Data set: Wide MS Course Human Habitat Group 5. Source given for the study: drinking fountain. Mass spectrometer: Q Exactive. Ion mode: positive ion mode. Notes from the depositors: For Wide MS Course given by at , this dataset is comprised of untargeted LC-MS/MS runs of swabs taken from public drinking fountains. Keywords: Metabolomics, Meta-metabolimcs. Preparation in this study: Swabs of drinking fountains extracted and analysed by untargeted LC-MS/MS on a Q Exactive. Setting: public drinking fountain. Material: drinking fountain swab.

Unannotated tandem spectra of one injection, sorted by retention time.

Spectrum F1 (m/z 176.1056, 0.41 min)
tall [> 50 %]: 82.0531, 135.0793, 176.1056
medium [10–50 %]: 88.0221, 94.0539, 95.0618, 134.0729, 161.0830
short [≤ 10 %]: 86.0249, 105.0715, 107.0871, 108.0691, 119.0867, 120.0564, 121.1022, 131.0865, 149.0245, 149.0611, 153.0905

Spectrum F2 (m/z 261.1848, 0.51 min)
tall [> 50 %]: 121.9663, 123.9645, 217.0165, 222.0582, 240.0654
medium [10–50 %]: 85.0296, 85.0661, 95.0505, 97.0660, 133.9867, 149.0233, 160.9918, 168.9971, 187.0078, 199.0083, 203.0030, 204.0478, 215.0005, 233.0103, 233.0726, 240.0112, 245.0138

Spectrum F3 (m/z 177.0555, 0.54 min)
tall [> 50 %]: 123.9645
medium [10–50 %]: 119.0493
short [≤ 10 %]: 91.0547, 97.0653, 99.0445, 105.9541, 110.9695, 121.9663, 125.0597, 125.9976, 133.9851, 143.0703, 147.0436, 159.0766, 173.0122, 177.0546

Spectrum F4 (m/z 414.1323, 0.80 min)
tall [> 50 %]: 221.0234, 239.0339
medium [10–50 %]: 136.0506, 140.0681, 168.9918, 178.9765, 184.0763, 199.0948, 215.0003, 223.0212, 225.1131, 238.0253, 239.0884, 240.0582, 241.0322, 246.1237, 282.1440, 380.1376
short [≤ 10 %]: 150.9834, 167.0724, 181.0521, 237.0218

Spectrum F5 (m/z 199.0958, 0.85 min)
tall [> 50 %]: 95.0496, 99.0444, 123.0442, 135.0804, 139.0753, 199.0949
medium [10–50 %]: 93.0703, 97.0652, 99.0808, 107.0858, 109.0651, 111.0443, 111.0807, 121.0649, 123.0805, 125.0598, 127.0754, 153.0910, 155.0702, 163.0752, 181.0857, 183.1017

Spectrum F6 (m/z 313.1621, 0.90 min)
tall [> 50 %]: 313.1608
medium [10–50 %]: 149.0596
short [≤ 10 %]: 81.0711, 85.0294, 95.0501, 99.0450, 105.0338, 109.0662, 123.0448, 151.0388, 153.0558, 167.0723, 215.0598, 223.0630, 255.1205, 295.1188, 297.1002, 297.1355

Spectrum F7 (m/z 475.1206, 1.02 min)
tall [> 50 %]: 475.1205
medium [10–50 %]: 140.0681
short [≤ 10 %]: 85.0295, 95.0864, 125.0970, 143.1077, 161.0216, 184.0756, 199.0663, 215.1301, 217.0773, 245.8345, 279.3239, 297.1042, 297.1545, 298.1614, 315.0110, 315.1701, 323.0761, 345.1235, 359.0281, 430.3397

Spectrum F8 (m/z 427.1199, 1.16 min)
tall [> 50 %]: 427.1205
medium [10–50 %]: 137.0598, 140.0681
short [≤ 10 %]: 104.1080, 107.0868, 114.0927, 122.1167, 142.1155, 152.0583, 184.0755, 200.1138, 209.0839, 225.1098, 226.1145, 271.0998, 297.1155, 309.1147, 345.1385

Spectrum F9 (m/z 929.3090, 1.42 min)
tall [> 50 %]: 123.0443, 137.0596, 453.1537, 465.1536, 483.1651
medium [10–50 %]: 153.0564, 283.1013, 299.0949, 328.1340, 429.1411, 435.1490, 447.1429, 454.1566, 466.1566, 477.1633, 484.1675, 587.1912, 599.1901, 600.2055, 617.2126
short [≤ 10 %]: 165.0565, 635.2142

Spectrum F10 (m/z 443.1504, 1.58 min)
tall [> 50 %]: 443.1511
medium [10–50 %]: 184.0731, 206.0546, 243.0536, 265.1431
short [≤ 10 %]: 86.0978, 113.0210, 140.0681, 175.0776, 181.0492, 185.0450, 201.1302, 212.0407, 217.0778, 241.0186, 247.1324, 257.0743, 259.0262, 259.0838, 261.0639, 425.1470, 427.1673

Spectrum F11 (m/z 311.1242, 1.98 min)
tall [> 50 %]: 211.0753
medium [10–50 %]: 151.0390, 212.0785, 225.0912, 253.0854
short [≤ 10 %]: 95.0496, 99.0444, 109.0650, 123.0806, 125.0598, 125.0963, 183.0801, 199.0755, 249.0905, 251.1064, 254.0888, 257.0954, 267.1219, 269.1167, 275.1057, 293.1169

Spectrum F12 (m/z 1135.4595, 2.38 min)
tall [> 50 %]: 249.1118
medium [10–50 %]: 219.1013, 250.1151
short [≤ 10 %]: 189.0908, 220.1048, 267.1223

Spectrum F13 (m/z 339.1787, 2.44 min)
tall [> 50 %]: 339.1770
medium [10–50 %]: 99.0444
short [≤ 10 %]: 85.0652, 93.0703, 95.0495, 97.0651, 107.0858, 109.0650, 111.0806, 123.0806, 125.0597, 125.0960, 127.0753, 135.0803, 137.0595, 149.0960, 153.0907, 165.0908, 234.0859, 249.1462, 321.1725, 323.1888

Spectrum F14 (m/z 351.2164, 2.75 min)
tall [> 50 %]: 351.2199
medium [10–50 %]: 99.0444, 109.0651, 123.0806, 125.0962, 149.0962, 153.0910, 167.1065, 183.1016, 195.1014, 293.1734, 333.2110
short [≤ 10 %]: 93.0703, 95.0495, 95.0859, 107.0858, 111.0807, 125.0598, 133.1012, 135.0804, 209.1168, 335.1886

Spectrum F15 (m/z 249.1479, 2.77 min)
tall [> 50 %]: 249.1504
medium [10–50 %]: 85.0653, 93.0703, 99.0445, 107.0859, 109.0651, 111.0807, 123.0805, 125.0963, 131.0856, 133.1012, 135.0804, 145.1012, 151.1117, 159.0804, 169.1222, 175.1116, 187.0752, 189.1272, 191.1061, 231.1376, 233.1533

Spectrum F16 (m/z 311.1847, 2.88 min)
tall [> 50 %]: 151.0389, 311.1822
medium [10–50 %]: 93.0703, 95.0860, 99.0444, 107.0858, 109.0651, 109.1014, 121.1014, 123.0806, 125.0598, 125.0962, 127.0755, 127.1117, 133.1012, 149.0962, 153.0909, 155.1065, 163.1116, 209.1171, 275.1636, 293.1737

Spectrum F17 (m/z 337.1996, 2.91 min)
tall [> 50 %]: 337.1979
short [≤ 10 %]: 81.0705, 85.0653, 93.0703, 95.0496, 95.0860, 99.0445, 107.0858, 109.0651, 111.0807, 119.0858, 123.0806, 125.0962, 127.0754, 135.0805, 137.0961, 149.0961, 153.0910, 163.1117, 165.0910, 319.1941, 321.1733

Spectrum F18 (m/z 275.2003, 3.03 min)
tall [> 50 %]: 107.0859, 109.1015, 123.0806, 135.0805, 147.1168, 149.0961
medium [10–50 %]: 81.0704, 93.0704, 95.0860, 99.0444, 105.0702, 109.0651, 119.0858, 121.1013, 125.0598, 125.0962, 133.1012, 135.1168, 137.0962, 157.1012, 159.1169, 257.1937

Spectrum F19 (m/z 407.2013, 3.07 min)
tall [> 50 %]: 407.2025
short [≤ 10 %]: 83.0497, 85.0654, 93.0704, 95.0496, 95.0860, 97.0652, 99.0445, 107.0858, 109.0651, 111.0807, 123.0806, 125.0962, 127.0755, 135.0804, 149.0960, 153.0908, 165.0909, 251.1250, 349.1620, 389.1916, 391.2087

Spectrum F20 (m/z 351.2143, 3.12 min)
tall [> 50 %]: 93.0704, 99.0444, 107.0859, 109.0651, 123.0806, 125.0962, 149.0961, 153.0910, 235.0942, 251.1253, 333.2101
medium [10–50 %]: 85.0653, 95.0496, 95.0860, 119.0857, 121.1013, 127.0754, 135.0804, 165.0909, 183.1016, 293.1769, 335.1891

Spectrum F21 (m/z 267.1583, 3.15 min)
tall [> 50 %]: 267.1566
medium [10–50 %]: 81.0704, 93.0703, 95.0859, 99.0444, 105.0338, 107.0858, 109.0650, 119.0857, 121.1013, 123.0805, 123.1169, 145.1011, 151.0753, 152.0832, 166.0623, 179.1064, 183.1014, 191.1064, 209.1169, 233.1534, 249.1518

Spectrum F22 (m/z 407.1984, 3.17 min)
tall [> 50 %]: 407.2017
medium [10–50 %]: 99.0445, 251.1252
short [≤ 10 %]: 81.0705, 85.0654, 93.0703, 95.0496, 95.0859, 107.0858, 109.0651, 121.1013, 123.0806, 125.0963, 127.0755, 135.0805, 149.0961, 153.0910, 165.0908, 181.0495, 208.0729, 389.1923, 391.2093

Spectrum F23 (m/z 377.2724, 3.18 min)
tall [> 50 %]: 93.0703, 95.0860, 99.0444, 107.0859, 109.0651, 109.1015, 119.0857, 121.1014, 123.0806, 125.0962, 133.1012, 135.0804, 151.0390, 178.0624, 181.0495
medium [10–50 %]: 81.0704, 95.0496, 111.0808, 127.0755, 145.1011, 149.0960, 153.0908

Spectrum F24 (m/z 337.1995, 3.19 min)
tall [> 50 %]: 337.1978
short [≤ 10 %]: 81.0704, 85.0653, 93.0703, 95.0496, 95.0860, 99.0444, 107.0858, 109.0651, 111.0807, 119.0857, 121.1014, 123.0806, 125.0961, 127.0755, 133.1012, 135.0804, 137.0961, 149.0961, 153.0930, 165.0909, 319.1941

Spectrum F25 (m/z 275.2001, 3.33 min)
tall [> 50 %]: 121.1014, 189.1273
medium [10–50 %]: 81.0705, 93.0703, 95.0860, 99.0444, 105.0703, 107.0859, 109.0652, 109.1014, 119.0857, 123.0805, 131.0856, 133.1012, 145.1011, 147.1168, 149.0961, 149.1324, 151.0390, 159.1167, 167.1067, 185.1194

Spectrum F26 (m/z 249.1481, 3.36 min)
tall [> 50 %]: 249.1506
medium [10–50 %]: 81.0705, 85.0653, 93.0703, 95.0860, 99.0444, 105.0702, 107.0859, 109.0651, 113.0600, 119.0857, 121.0650, 121.1013, 123.0806, 131.0856, 133.1012, 135.0805, 145.1011, 175.1116, 189.1274, 191.1065, 233.1534

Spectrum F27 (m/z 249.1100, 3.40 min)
tall [> 50 %]: 249.1137
short [≤ 10 %]: 85.0653, 93.0704, 95.0859, 99.0445, 105.0703, 107.0858, 109.0651, 119.0857, 121.0650, 121.1013, 123.0806, 131.0856, 133.1012, 135.0803, 145.1012, 149.0961, 163.1117, 189.1272, 191.1066, 231.1379, 233.1534

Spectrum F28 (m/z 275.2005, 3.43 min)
tall [> 50 %]: 121.1013, 189.1274
medium [10–50 %]: 81.0705, 93.0703, 95.0860, 99.0445, 105.0703, 107.0858, 109.0651, 109.1015, 119.0857, 123.0806, 131.0857, 133.1012, 135.0805, 145.1012, 147.1167, 149.0961, 159.1169, 167.1067, 171.1167, 176.0467

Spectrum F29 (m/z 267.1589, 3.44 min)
tall [> 50 %]: 99.0444, 107.0859, 109.0651, 209.1173, 249.1520, 267.1616
medium [10–50 %]: 81.0704, 85.0653, 93.0703, 95.0859, 97.0652, 101.0601, 121.1014, 123.0806, 127.0755, 145.1010, 149.0961, 181.1222, 191.1067, 231.1378, 233.1535, 251.1642

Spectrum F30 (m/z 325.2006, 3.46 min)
tall [> 50 %]: 83.0496, 99.0444, 107.0858, 109.0651, 123.0805, 125.0961, 183.1015, 267.1587
medium [10–50 %]: 81.0704, 93.0703, 95.0495, 95.0859, 97.0652, 121.1013, 127.1118, 137.0960, 153.0908, 165.0907, 273.1526, 289.1840, 309.1743, 325.2027

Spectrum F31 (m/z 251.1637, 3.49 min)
tall [> 50 %]: 93.0703, 251.1664
medium [10–50 %]: 81.0704, 85.0653, 95.0496, 95.0859, 99.0444, 105.0702, 107.0858, 109.0651, 109.1014, 111.0807, 121.1013, 123.0805, 125.0962, 133.1012, 145.1011, 147.1167, 149.0961, 151.1116, 175.1116, 233.1533

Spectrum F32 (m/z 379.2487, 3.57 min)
tall [> 50 %]: 95.0860, 99.0445, 107.0858, 109.0650, 125.0962, 379.2519
medium [10–50 %]: 81.0704, 85.0653, 93.0704, 109.1014, 111.0807, 119.0857, 121.1013, 123.0807, 127.0755, 127.1118, 133.1012, 135.0805, 145.1012, 147.1167, 149.0961, 155.1065

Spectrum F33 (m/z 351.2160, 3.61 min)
tall [> 50 %]: 351.2198
medium [10–50 %]: 93.0703, 95.0859, 99.0444, 107.0858, 109.0650, 111.0807, 123.0805, 125.0961, 135.0804, 149.0960, 165.0909, 167.1065, 183.1015, 209.1168, 293.1740, 315.1950, 333.2050
short [≤ 10 %]: 101.0601, 119.0856, 121.1013, 147.1167

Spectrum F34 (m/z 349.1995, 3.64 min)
tall [> 50 %]: 349.1983
short [≤ 10 %]: 93.0703, 95.0860, 99.0444, 107.0858, 109.0650, 111.0807, 121.1014, 123.0805, 125.0962, 135.0804, 145.1010, 149.0961, 165.0908, 167.1066, 175.0731, 183.1015, 189.1273, 209.1165, 293.1742, 315.1949, 333.2053

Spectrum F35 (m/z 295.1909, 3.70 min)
tall [> 50 %]: 81.0704, 93.0703, 95.0859, 99.0444, 99.0808, 107.0858, 109.0650, 111.0807, 123.0805, 125.0961, 127.0754, 133.1011, 153.0909, 167.1064, 209.1169, 277.1838, 295.1932
medium [10–50 %]: 109.1014, 119.0857, 121.1013, 125.0598, 149.0960

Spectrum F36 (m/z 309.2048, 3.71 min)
tall [> 50 %]: 99.0444, 205.1222, 223.1326, 291.1946, 309.2034
medium [10–50 %]: 83.0497, 93.0703, 95.0859, 107.0858, 109.0651, 121.1012, 123.0806, 125.0962, 127.1118, 135.0804, 137.0961, 149.0961, 153.0909, 155.1065, 163.1116, 193.1222, 273.1841

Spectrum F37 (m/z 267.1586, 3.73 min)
tall [> 50 %]: 95.0860, 107.0858, 209.1170, 249.1520, 267.1616
medium [10–50 %]: 81.0704, 85.0653, 93.0703, 97.0652, 99.0444, 99.0808, 109.0651, 111.0807, 121.1013, 123.0806, 125.0962, 145.1011, 149.0961, 165.1273, 167.1065, 191.1066, 231.1378

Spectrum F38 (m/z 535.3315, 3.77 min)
tall [> 50 %]: 535.3297
short [≤ 10 %]: 81.0704, 93.0704, 95.0496, 95.0859, 99.0444, 107.0859, 109.0652, 109.1015, 121.1012, 123.0806, 125.0962, 135.0804, 137.0597, 149.0961, 153.0909, 167.0698, 227.1262, 335.1826, 477.2868, 517.3204, 519.3389

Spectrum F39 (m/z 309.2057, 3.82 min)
tall [> 50 %]: 93.0703, 95.0859, 99.0444, 99.0808, 107.0858, 109.1015, 123.0806, 125.0962, 127.1118, 149.0961, 167.0702, 291.1946, 309.2087
medium [10–50 %]: 109.0651, 119.0857, 121.1013, 133.1011, 137.0960, 151.1116, 163.1115, 205.1222, 273.1886

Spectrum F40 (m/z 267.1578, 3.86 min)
tall [> 50 %]: 267.1564
medium [10–50 %]: 81.0704, 93.0703, 95.0860, 99.0445, 107.0858, 121.1013, 123.0806, 209.1171, 249.1519
short [≤ 10 %]: 85.0653, 95.0496, 97.0652, 99.0808, 109.0651, 109.1015, 111.0807, 125.0962, 133.1013, 147.1168, 231.1378, 233.1535

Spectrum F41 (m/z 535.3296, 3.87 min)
tall [> 50 %]: 535.3288
short [≤ 10 %]: 83.0496, 93.0703, 95.0859, 97.0652, 99.0444, 107.0858, 109.0650, 109.1015, 123.0806, 125.0962, 133.1011, 135.0805, 137.0597, 149.0960, 153.0907, 309.1661, 335.1825, 419.2426, 477.2854, 517.3200, 519.3334

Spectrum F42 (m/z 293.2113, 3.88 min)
tall [> 50 %]: 81.0704, 93.0703, 95.0859, 99.0444, 99.0808, 105.0702, 107.0858, 109.0650, 109.1014, 119.0856, 121.1013, 123.0806, 125.0962, 127.1118, 133.1012, 137.0960, 147.1167, 149.0960, 151.1117, 275.2045, 277.2202, 293.2152

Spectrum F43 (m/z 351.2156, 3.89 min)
tall [> 50 %]: 351.2140
medium [10–50 %]: 93.0703, 95.0860, 99.0444, 107.0858, 109.0650, 123.0806, 125.0962, 149.0960, 209.1167, 333.2101
short [≤ 10 %]: 81.0704, 85.0654, 95.0496, 111.0807, 119.0856, 121.1013, 133.1011, 135.0803, 137.0961, 151.1117, 167.1064

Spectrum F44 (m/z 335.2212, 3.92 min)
tall [> 50 %]: 335.2245
medium [10–50 %]: 81.0704, 85.0653, 93.0704, 95.0495, 95.0859, 99.0444, 105.0702, 107.0859, 109.0651, 111.0807, 119.0857, 121.1014, 123.0806, 125.0962, 133.1013, 135.0804, 145.1011, 147.1168, 149.0962, 151.1118, 167.0704

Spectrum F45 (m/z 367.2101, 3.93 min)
tall [> 50 %]: 367.2077
medium [10–50 %]: 81.0704, 93.0703, 95.0496, 95.0859, 99.0444, 107.0858, 109.0651, 109.1015, 111.0807, 119.0857, 121.1013, 123.0806, 125.0962, 133.1011, 135.0804, 149.0961, 151.1116, 163.1116, 167.1068, 205.1219, 349.1999

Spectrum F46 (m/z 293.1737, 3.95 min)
tall [> 50 %]: 293.1770
medium [10–50 %]: 81.0704, 93.0703, 95.0859, 99.0444, 99.0808, 105.0702, 107.0858, 109.0650, 109.1014, 119.0857, 121.1013, 123.0806, 125.0962, 127.1118, 133.1012, 135.0804, 147.1167, 149.0960, 151.1117, 275.1680, 275.2044

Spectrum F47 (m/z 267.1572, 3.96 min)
tall [> 50 %]: 267.1566
medium [10–50 %]: 81.0704, 85.0653, 93.0703, 95.0859, 99.0444, 99.0807, 107.0858, 109.0286, 109.0650, 111.0806, 119.0858, 121.1013, 123.0805, 125.0962, 135.0804, 149.0960, 167.1065, 191.1066, 209.1173, 231.1379, 249.1518

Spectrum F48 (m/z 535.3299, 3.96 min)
tall [> 50 %]: 535.3285
short [≤ 10 %]: 81.0704, 93.0703, 95.0495, 95.0860, 97.0652, 99.0444, 107.0858, 109.0650, 109.1015, 123.0805, 125.0962, 133.1012, 135.0804, 137.0598, 149.0960, 227.1267, 309.1665, 379.2095, 419.2415, 477.2852, 517.3193

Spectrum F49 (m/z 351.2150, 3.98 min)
tall [> 50 %]: 351.2141
medium [10–50 %]: 95.0859, 99.0444, 123.0805
short [≤ 10 %]: 81.0704, 85.0653, 93.0703, 95.0495, 107.0858, 109.0650, 111.0806, 119.0858, 121.1013, 125.0961, 133.1012, 135.0805, 149.0961, 151.1115, 163.1115, 183.1016, 209.1169, 333.2104

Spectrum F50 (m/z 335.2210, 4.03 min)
tall [> 50 %]: 335.2242
medium [10–50 %]: 81.0704, 85.0653, 93.0703, 95.0859, 99.0444, 99.0808, 107.0858, 109.0650, 111.0807, 119.0857, 121.1014, 123.0806, 125.0599, 125.0963, 133.1011, 145.1011, 147.1167, 149.0961, 151.1118, 153.0908, 273.1007

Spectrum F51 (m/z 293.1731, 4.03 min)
tall [> 50 %]: 95.0859, 99.0444, 107.0858, 123.0806, 293.1773
medium [10–50 %]: 81.0704, 93.0703, 99.0808, 109.0650, 109.1014, 111.0807, 119.0857, 121.1013, 125.0962, 127.1118, 133.1012, 135.0804, 147.1167, 149.0961, 155.1066, 275.1681, 275.2046

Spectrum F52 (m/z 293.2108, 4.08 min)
tall [> 50 %]: 95.0495, 95.0859, 151.1116, 209.1170
medium [10–50 %]: 81.0704, 93.0702, 99.0444, 99.0807, 107.0858, 109.0650, 109.1014, 119.0857, 121.1012, 123.0805, 125.0598, 125.0961, 127.1118, 133.1011, 147.1167, 149.0960, 163.1116, 275.2044

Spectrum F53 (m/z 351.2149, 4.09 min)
tall [> 50 %]: 351.2140
short [≤ 10 %]: 81.0704, 85.0653, 93.0703, 95.0495, 95.0860, 99.0445, 99.0809, 107.0858, 109.0651, 109.1015, 111.0808, 119.0856, 121.1012, 123.0805, 125.0963, 133.1011, 137.0962, 149.0962, 153.0908, 167.1065, 333.2106

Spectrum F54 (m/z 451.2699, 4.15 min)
tall [> 50 %]: 451.2706
medium [10–50 %]: 95.0860, 99.0445, 107.0858, 123.0806, 125.0962, 227.1269, 351.2142
short [≤ 10 %]: 81.0704, 93.0703, 95.0496, 97.0652, 109.0651, 109.1015, 135.0805, 149.0960, 165.0908, 183.1017, 189.1133, 191.1052, 193.1208, 433.2597

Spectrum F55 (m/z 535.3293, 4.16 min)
tall [> 50 %]: 535.3278
short [≤ 10 %]: 81.0704, 93.0703, 95.0496, 95.0860, 97.1015, 99.0444, 107.0859, 109.0651, 123.0805, 125.0963, 135.0804, 149.0961, 153.0910, 189.1133, 191.1055, 227.1269, 335.1825, 393.2247, 419.2407, 477.2829, 517.3187

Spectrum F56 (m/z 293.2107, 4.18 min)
tall [> 50 %]: 81.0704, 93.0703, 95.0495, 95.0859, 99.0444, 99.0808, 107.0858, 109.1014, 123.0805, 125.0962, 127.1117, 133.1011, 151.1116, 165.1272, 177.0545, 275.2046, 277.1476
medium [10–50 %]: 109.0650, 119.0857, 121.1014, 147.1168, 149.0960

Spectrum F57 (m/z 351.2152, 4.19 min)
tall [> 50 %]: 351.2141
medium [10–50 %]: 93.0703, 95.0859, 99.0444, 107.0858, 109.0651, 123.0806, 125.0962
short [≤ 10 %]: 81.0704, 85.0654, 95.0496, 109.1014, 111.0807, 119.0858, 121.1013, 133.1010, 135.0804, 149.0959, 151.1116, 165.0910, 167.1066, 333.2106

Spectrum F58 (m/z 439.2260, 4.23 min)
tall [> 50 %]: 81.0704, 93.0703, 95.0496, 95.0859, 99.0444, 107.0858, 109.0651, 109.1015, 111.0807, 119.0857, 123.0806, 125.0962, 133.1011, 149.0961, 163.1116, 211.0937, 213.1115, 227.1272
medium [10–50 %]: 83.0860, 121.1014, 135.0804, 251.1251

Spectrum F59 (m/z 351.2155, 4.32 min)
tall [> 50 %]: 351.2144
medium [10–50 %]: 81.0704, 85.0653, 93.0703, 95.0860, 99.0444, 105.0703, 107.0858, 109.0651, 109.1014, 111.0807, 119.0857, 121.1013, 123.0806, 125.0962, 133.1012, 135.0805, 149.0961, 153.0908, 163.1118, 223.1326, 333.2053

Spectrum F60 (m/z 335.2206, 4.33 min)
tall [> 50 %]: 335.2245
short [≤ 10 %]: 81.0704, 85.0653, 93.0703, 95.0859, 99.0444, 99.0807, 105.0702, 107.0858, 109.0649, 109.1015, 111.0807, 119.0857, 121.1013, 123.0806, 125.0961, 133.1012, 135.0804, 147.1166, 149.0962, 151.1116, 317.2146
